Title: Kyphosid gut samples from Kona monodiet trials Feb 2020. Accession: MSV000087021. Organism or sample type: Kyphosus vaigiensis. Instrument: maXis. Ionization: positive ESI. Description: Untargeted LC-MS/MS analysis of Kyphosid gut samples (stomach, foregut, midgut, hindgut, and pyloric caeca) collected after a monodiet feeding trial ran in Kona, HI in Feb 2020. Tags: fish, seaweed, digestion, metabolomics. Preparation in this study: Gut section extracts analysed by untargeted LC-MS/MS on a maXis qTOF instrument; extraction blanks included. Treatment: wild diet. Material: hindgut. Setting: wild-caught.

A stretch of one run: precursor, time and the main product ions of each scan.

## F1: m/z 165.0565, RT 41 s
[84.9601,1.000], [92.0508,0.059], [98.9765,0.044], [102.9699,0.084], [107.0726,0.257], [136.9756,0.041]

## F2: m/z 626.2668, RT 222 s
[86.0967,0.043], [136.0751,0.062], [171.0778,0.041], [182.0813,0.112], [189.0870,0.072], [201.1231,0.479], [202.1257,0.070], [215.1413,0.027], [217.0834,0.134], [229.1189,0.223], [230.1198,0.039], [284.1633,0.032], [297.1087,0.091], [312.1567,0.045], [330.1671,0.055], [393.9713,0.035], [398.1538,0.037], [415.9677,0.030], [427.1823,0.028], [445.1915,0.029], [477.9874,0.042], [478.9930,0.049], [540.0075,0.027], [541.0125,0.085], [559.0210,0.038], [622.0243,0.088], [623.0317,1.000], [624.0328,0.375]

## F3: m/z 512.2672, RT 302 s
[145.1055,0.066], [159.1176,0.065], [210.1108,0.155], [224.1287,0.075], [256.1709,0.177], [262.1428,0.079], [264.1539,0.059], [274.1412,0.125], [276.1604,0.099], [288.1600,0.662], [289.1671,0.142], [290.1732,0.063], [301.1653,0.079], [302.1743,0.488], [303.1804,0.194], [304.1811,0.076], [330.2072,0.136], [343.2161,0.091], [344.2180,0.072], [356.2248,0.059], [366.2791,0.085], [367.2788,0.056], [373.1492,0.083], [412.2837,1.000], [413.2883,0.342], [414.2897,0.146], [430.2924,0.385], [431.2980,0.088]

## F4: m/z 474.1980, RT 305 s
[109.1024,0.038], [119.0852,0.038], [129.1039,0.041], [188.0374,0.347], [189.0400,0.052], [190.0361,0.051], [191.1799,0.034], [202.0558,0.063], [214.0546,0.035], [228.0637,0.058], [240.0678,0.156], [241.0703,0.057], [242.0847,0.053], [252.0690,0.048], [254.0855,0.073], [266.0854,0.042], [268.1003,0.069], [280.1009,0.205], [281.1050,0.087], [282.1132,0.107], [283.1151,0.033], [308.1285,0.034], [310.1496,0.034], [323.1541,0.037], [324.1578,0.045], [392.2238,1.000], [393.2310,0.288], [394.2269,0.072]

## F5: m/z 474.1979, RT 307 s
[107.0858,0.073], [147.1146,0.067], [188.0374,0.520], [202.0537,0.116], [214.0543,0.063], [216.0704,0.058], [226.0533,0.076], [240.0668,0.388], [242.0861,0.211], [243.0899,0.055], [252.0713,0.122], [254.0818,0.148], [256.0984,0.062], [268.1016,0.061], [280.1023,0.231], [281.1066,0.146], [282.1091,0.076], [308.1282,0.070], [310.1389,0.055], [322.1416,0.055], [324.1572,0.072], [336.1636,0.169], [355.1927,0.098], [392.2253,1.000], [393.2288,0.221], [394.2352,0.142], [415.2074,0.089], [474.1998,0.052]

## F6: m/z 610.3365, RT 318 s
[148.0778,0.051], [166.0853,0.299], [168.1028,0.095], [168.1376,0.433], [169.1474,0.054], [180.1015,0.122], [184.0766,0.054], [189.1277,0.053], [214.0831,0.095], [217.0656,0.051], [245.1126,1.000], [246.1143,0.138], [272.1675,0.052], [291.1683,0.130], [293.1829,0.080], [295.1167,0.064], [297.2174,0.436], [298.2203,0.089], [303.1349,0.059], [303.1701,0.075], [306.1085,0.088], [382.1436,0.060], [435.1669,0.117], [444.2848,0.150], [445.2893,0.053], [453.1766,0.070], [591.3239,0.125], [592.3231,0.061]

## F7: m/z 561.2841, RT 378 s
[142.9383,0.106], [144.9346,0.006], [184.0746,0.006], [559.2618,0.009], [561.2826,1.000]

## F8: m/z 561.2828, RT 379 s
[104.1068,0.026], [142.9387,0.202], [144.9359,0.016], [184.0741,0.019], [505.2309,0.060], [506.2429,0.010], [559.2720,0.016], [559.3509,0.009], [561.2833,1.000]

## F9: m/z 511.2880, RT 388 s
[104.1057,0.060], [109.1046,0.040], [133.1029,0.023], [159.1136,0.028], [161.1318,0.024], [184.0743,0.059], [259.2057,0.024], [383.1824,0.024], [415.2823,0.035], [428.2521,0.178], [429.2546,0.047], [446.2610,0.067], [509.2565,0.030], [511.2885,1.000]

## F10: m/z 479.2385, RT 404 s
[81.0717,0.071], [86.0977,0.104], [95.0860,0.109], [104.1077,0.833], [124.9989,0.112], [176.9927,0.306], [181.0257,0.061], [184.0736,0.626], [195.0034,0.709], [229.2123,0.060], [269.0389,0.138], [285.2419,1.000], [286.2480,0.162], [387.1927,0.173], [393.2369,0.053], [405.2017,0.061], [412.2520,0.072], [461.2287,0.074], [476.3845,0.304], [479.2373,0.525]

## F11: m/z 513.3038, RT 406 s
[86.0990,0.031], [104.1070,0.197], [146.9829,0.076], [184.0740,0.054], [196.0721,0.022], [261.2224,0.031], [313.2737,0.161], [428.2513,0.039], [429.2614,0.023], [459.2487,0.663], [513.3047,1.000]

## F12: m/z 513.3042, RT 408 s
[104.1084,0.177], [146.9822,0.146], [155.0088,0.052], [313.2746,0.146], [325.2739,0.085], [459.2494,0.660], [513.3031,1.000]

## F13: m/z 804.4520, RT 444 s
[274.1420,0.021], [401.2389,0.008], [426.2006,0.022], [427.2034,0.006], [444.2103,0.018], [445.2102,0.006], [601.2629,0.011], [677.3505,0.007], [687.4110,0.007], [696.3615,0.013], [733.4163,0.033], [734.4162,0.013], [804.4518,1.000]

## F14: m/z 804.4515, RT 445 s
[274.1414,0.035], [401.2408,0.007], [426.2012,0.021], [427.2018,0.007], [444.2099,0.022], [445.2184,0.005], [601.2621,0.009], [634.3466,0.005], [677.3524,0.007], [687.4064,0.008], [696.3578,0.010], [697.3689,0.007], [733.4155,0.036], [734.4199,0.017], [804.4515,1.000]

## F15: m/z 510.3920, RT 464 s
[86.0973,0.152], [104.1079,1.000], [105.1097,0.073], [125.0009,0.395], [166.0633,0.094], [176.9919,0.069], [181.0261,0.093], [184.0728,0.957], [195.0030,0.246], [313.2730,0.101], [314.2767,0.060], [338.3014,0.059], [339.2988,0.070], [507.2695,0.108], [508.3827,0.183], [510.3958,0.641]

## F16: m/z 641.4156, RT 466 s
[261.1471,0.031], [313.2729,0.017], [327.1940,0.057], [328.1999,0.024], [467.2927,0.020], [469.3040,0.016], [485.3048,0.053], [486.3109,0.035], [487.3173,0.098], [488.3200,0.059], [547.3385,0.025], [603.3704,0.015], [621.3934,0.080], [622.3946,0.038], [623.4079,0.035], [624.4144,0.038], [639.4014,0.643], [641.4164,1.000]

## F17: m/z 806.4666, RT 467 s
[184.0753,0.047], [200.9540,0.017], [276.1539,0.035], [426.2022,0.028], [444.2119,0.017], [735.4303,0.042], [736.4454,0.024], [804.4518,0.050], [806.4653,1.000]

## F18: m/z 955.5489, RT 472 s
[200.9510,0.018], [226.9520,0.016], [491.2305,0.038], [555.2653,0.021], [639.3989,0.029], [808.4904,0.022], [833.4436,0.019], [955.5487,1.000]

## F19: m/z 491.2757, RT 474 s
[156.9624,0.177], [176.9915,0.916], [195.0031,0.625], [251.0290,0.797], [337.2733,0.046], [339.2849,0.048], [350.2998,0.041], [399.2266,0.354], [400.2321,0.078], [417.2375,0.118], [461.2044,0.161], [488.3611,0.089], [489.3585,0.050], [491.2743,1.000]

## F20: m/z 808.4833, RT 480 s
[168.1014,0.007], [184.0749,0.029], [278.1735,0.032], [347.1982,0.015], [348.2021,0.011], [405.2679,0.009], [406.2722,0.006], [417.2398,0.023], [419.2556,0.006], [426.2034,0.019], [444.2112,0.019], [445.2140,0.006], [457.3245,0.006], [461.2124,0.006], [681.3877,0.006], [691.4459,0.008], [696.3506,0.007], [737.4459,0.031], [738.4432,0.023], [739.4553,0.006], [806.4736,0.011], [808.4824,1.000]

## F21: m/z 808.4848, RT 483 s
[184.0750,0.192], [347.2007,0.086], [417.2393,0.068], [461.1922,0.052], [469.2704,0.055], [639.4028,0.054], [806.4659,0.065], [808.4835,1.000]

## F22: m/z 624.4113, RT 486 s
[393.9719,0.034], [413.9807,0.021], [455.9882,0.027], [475.9936,0.035], [477.9892,0.055], [540.0062,0.117], [558.0184,0.042], [622.0294,1.000], [624.4096,0.036]

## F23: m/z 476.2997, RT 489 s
[165.0949,0.048], [418.2165,0.055], [420.2352,0.061], [474.2845,0.265], [476.2995,1.000]

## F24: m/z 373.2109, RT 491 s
[373.2114,1.000]

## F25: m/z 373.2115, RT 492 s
[330.2508,0.027], [373.2115,1.000]

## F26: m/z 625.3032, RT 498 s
[331.9533,0.027], [393.9726,0.022], [415.9702,0.021], [455.9867,0.022], [475.9912,0.034], [477.9898,0.044], [479.2433,0.037], [540.0058,0.108], [541.0101,0.020], [552.2728,0.129], [553.2751,0.049], [558.0159,0.039], [565.2802,0.097], [566.2837,0.043], [622.0284,1.000], [623.0312,0.237], [625.3024,0.465]

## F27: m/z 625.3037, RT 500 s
[349.2086,0.020], [393.9716,0.037], [455.9873,0.023], [475.9976,0.029], [477.9888,0.060], [540.0049,0.113], [541.0047,0.020], [558.0161,0.054], [622.0289,1.000], [623.0316,0.268], [625.3035,0.052]

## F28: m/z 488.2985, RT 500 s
[349.2049,0.047], [373.2133,0.105], [374.2147,0.055], [432.2386,0.069], [433.2451,0.039], [486.3356,0.037], [488.2971,1.000]

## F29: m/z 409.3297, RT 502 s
[98.9840,0.042], [113.0003,0.092], [155.0117,0.040], [169.0255,0.104], [237.1094,0.025], [349.2088,0.033], [407.2387,0.033], [409.3282,1.000]

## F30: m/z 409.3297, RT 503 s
[113.0004,0.295], [155.0088,0.033], [169.0274,0.261], [349.2123,0.056], [407.2411,0.070], [409.3292,1.000]

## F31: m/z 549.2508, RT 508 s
[176.9930,0.035], [198.9715,0.041], [349.2123,0.035], [373.2123,0.034], [422.2469,0.043], [433.2020,0.044], [449.2408,0.048], [493.2665,0.075], [505.2263,0.037], [521.2550,0.301], [522.2590,0.124], [528.4808,0.051], [546.4009,0.051], [546.4890,0.183], [547.2353,0.065], [547.4920,0.058], [549.2513,1.000]

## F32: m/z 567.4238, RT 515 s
[221.1530,0.041], [226.9527,0.038], [375.2240,0.050], [435.2288,0.048], [463.2137,0.049], [477.2296,0.044], [478.2393,0.039], [537.4090,0.074], [550.2588,0.148], [551.2622,0.067], [564.2672,0.047], [565.2886,0.075], [567.4225,1.000]

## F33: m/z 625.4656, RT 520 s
[393.9725,0.010], [413.9754,0.006], [415.9735,0.006], [475.9923,0.008], [477.9886,0.015], [540.0079,0.035], [541.0085,0.007], [558.0161,0.014], [595.4543,0.058], [596.4605,0.022], [597.4608,0.005], [622.0291,0.242], [623.0317,0.059], [625.4652,1.000]

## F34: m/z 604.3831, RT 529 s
[200.9519,0.049], [203.1429,0.045], [548.3242,0.101], [549.3283,0.034], [550.2494,0.062], [602.3678,0.175], [604.3819,1.000]

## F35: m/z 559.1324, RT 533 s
[123.1172,0.092], [184.0710,0.046], [198.9734,0.048], [420.3852,0.085], [486.4319,0.136], [487.4315,0.052], [557.2527,0.054], [559.1313,1.000]

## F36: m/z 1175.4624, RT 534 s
[587.2289,1.000], [588.2319,0.393], [589.2437,0.918], [590.2474,0.335], [591.2511,0.070]

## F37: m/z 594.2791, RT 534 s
[447.2207,0.030], [459.2316,0.029], [460.2261,0.058], [461.2333,0.069], [485.2306,0.022], [486.2363,0.054], [487.2430,0.118], [488.2544,0.037], [492.2516,0.028], [504.2474,0.024], [505.2215,0.051], [515.2374,0.131], [516.2306,0.022], [530.2236,0.028], [531.2310,0.098], [532.2349,0.045], [533.2535,0.730], [534.2592,0.244], [535.2617,0.047], [546.2535,0.022], [547.2617,0.102], [548.2681,0.023], [565.2825,0.046], [566.2846,0.022], [590.2512,0.036], [591.2520,1.000], [592.2552,0.279], [594.2786,0.832]

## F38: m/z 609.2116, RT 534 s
[383.3257,0.025], [463.2138,0.035], [505.1981,0.045], [506.2071,0.026], [507.2224,0.039], [508.2145,0.028], [519.1813,0.023], [533.1970,0.224], [534.1998,0.096], [535.2080,0.100], [537.2258,0.071], [539.2239,0.025], [550.2537,0.175], [551.2593,0.050], [552.2701,0.025], [565.2266,0.071], [567.2333,0.023], [606.2369,0.039], [606.3856,0.022], [607.2525,0.063], [607.3327,0.025], [609.2100,1.000]

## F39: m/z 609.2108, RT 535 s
[142.9377,0.034], [200.9532,0.043], [533.1937,0.205], [534.1989,0.099], [535.2140,0.064], [537.2274,0.062], [538.2276,0.055], [539.2502,0.044], [550.2624,0.095], [551.2654,0.032], [606.2389,0.123], [607.2511,0.037], [607.2971,0.030], [607.4081,0.034], [609.2112,1.000]

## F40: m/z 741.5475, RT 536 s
[184.0737,0.032], [587.2307,0.022], [684.5158,0.024], [711.5373,0.045], [741.5479,1.000]

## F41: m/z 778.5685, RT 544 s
[184.0725,0.109], [191.1077,0.053], [242.8468,0.052], [252.2668,0.062], [264.2668,0.148], [265.2501,0.086], [282.2787,0.587], [283.2791,0.063], [296.2960,0.168], [300.2894,0.178], [314.3090,0.140], [340.2831,0.065], [467.2429,0.086], [548.5002,0.101], [566.5140,0.335], [567.5219,0.230], [579.2552,0.071], [584.5266,1.000], [585.5325,0.465], [586.5295,0.066], [602.5340,0.564], [603.5408,0.176], [604.5494,0.107], [609.2016,0.070], [611.2203,0.054], [627.2225,0.076]

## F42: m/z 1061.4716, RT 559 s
[529.2245,0.114], [530.2267,0.048], [531.2396,1.000], [532.2427,0.366], [533.2469,0.100]

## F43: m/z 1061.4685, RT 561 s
[529.2241,0.495], [530.2265,0.253], [531.2393,1.000], [532.2426,0.368], [533.2464,0.074]

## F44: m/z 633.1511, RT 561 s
[286.0094,0.021], [287.0119,0.022], [356.0723,0.037], [357.0678,0.040], [467.2482,0.022], [573.1885,0.030], [631.4324,0.040], [633.1498,1.000]

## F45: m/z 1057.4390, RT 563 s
[529.2239,1.000], [530.2272,0.354], [531.2361,0.256], [532.2431,0.060]

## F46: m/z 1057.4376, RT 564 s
[529.2235,1.000], [530.2268,0.378], [531.2368,0.244], [532.2396,0.069]

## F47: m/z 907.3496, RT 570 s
[515.1969,0.007], [907.3497,1.000]

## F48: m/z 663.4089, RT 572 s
[153.0532,0.039], [183.0987,0.052], [184.0743,0.039], [184.8879,0.043], [279.1577,0.069], [284.8162,0.054], [607.3535,0.051], [608.3550,0.068], [661.3422,0.045], [661.4526,0.075], [663.4085,1.000]

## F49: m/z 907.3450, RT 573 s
[184.0769,0.043], [284.8163,0.049], [904.4857,0.039], [907.3480,1.000]

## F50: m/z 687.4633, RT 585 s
[184.8862,0.042], [284.8127,0.039], [323.2046,0.034], [327.2306,0.057], [383.2200,1.000], [384.2250,0.186], [549.2631,0.078], [685.4330,0.084], [687.4591,0.761]

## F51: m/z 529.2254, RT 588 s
[184.8884,0.085], [190.9018,0.142], [441.2085,0.051], [442.2115,0.033], [456.2314,0.100], [457.2377,0.056], [458.2424,0.035], [529.2258,1.000]
